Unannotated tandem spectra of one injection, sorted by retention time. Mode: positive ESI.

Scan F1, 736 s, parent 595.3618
159.0386; 54
227.0598; 53
319.3951; 55
447.4235; 62
464.7593; 56
525.5406; 89
533.5303; 48
550.8719; 53
551.5923; 49
593.7825; 100

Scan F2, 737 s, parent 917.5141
227.0599; 41
517.4670; 100
535.4914; 42
552.5035; 63
553.5084; 72
579.5037; 55
639.5500; 72
640.5541; 45
899.9634; 44
901.9768; 53

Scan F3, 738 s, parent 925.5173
542.4903; 13
571.5436; 28
645.5341; 13
652.1837; 19
683.6030; 19
859.9743; 13
922.0117; 12
922.4567; 21
923.0434; 13
923.9718; 100

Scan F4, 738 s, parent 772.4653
159.0412; 30
191.1628; 16
227.0615; 100
299.1978; 20
363.1013; 24
431.1245; 45
499.1379; 27
567.1691; 21
635.1742; 32
703.1879; 15

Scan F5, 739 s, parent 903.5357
227.0604; 17
520.4930; 29
553.4904; 60
575.5419; 23
591.5460; 29
606.5729; 30
625.6008; 27
661.6194; 38
883.9565; 22
901.9811; 100

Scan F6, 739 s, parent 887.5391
466.7615; 28
467.7596; 24
547.4968; 76
575.5446; 52
594.5377; 23
606.5445; 27
607.5483; 65
608.5454; 22
609.5602; 36
885.9781; 100

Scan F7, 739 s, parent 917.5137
466.7603; 36
517.4722; 50
552.5010; 91
579.5015; 57
580.5040; 51
621.5300; 67
639.5486; 74
640.5525; 100
899.9609; 41
900.9736; 38

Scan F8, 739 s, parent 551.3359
179.1542; 34
259.2415; 31
481.4916; 91
483.5148; 30
508.7858; 100
531.7420; 31
548.5494; 29
548.8711; 28
549.6098; 34
549.7019; 43

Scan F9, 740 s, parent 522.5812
270.4470; 100

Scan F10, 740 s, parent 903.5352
227.0620; 21
519.4893; 29
520.4993; 49
553.4886; 100
554.4940; 20
581.5589; 16
591.5421; 17
606.5770; 40
661.6183; 22
901.9823; 53

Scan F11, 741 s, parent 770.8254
159.0418; 39
227.0602; 100
363.1000; 23
366.4230; 15
431.1231; 29
499.1411; 31
767.9333; 17
768.0063; 20
768.9854; 25
769.0337; 16

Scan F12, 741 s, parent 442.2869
123.0971; 80
173.1624; 79
186.2223; 95
295.3272; 77
310.2940; 89
312.3557; 96
345.3468; 77
401.4801; 86
439.4446; 100
440.4483; 93

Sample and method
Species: Cyanobacteria
Mass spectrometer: maXis
Preparation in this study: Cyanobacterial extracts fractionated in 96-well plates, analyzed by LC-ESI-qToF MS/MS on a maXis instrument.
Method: LC-ESI-qToF MS/MS, maXis
Study: Cyanobacteria
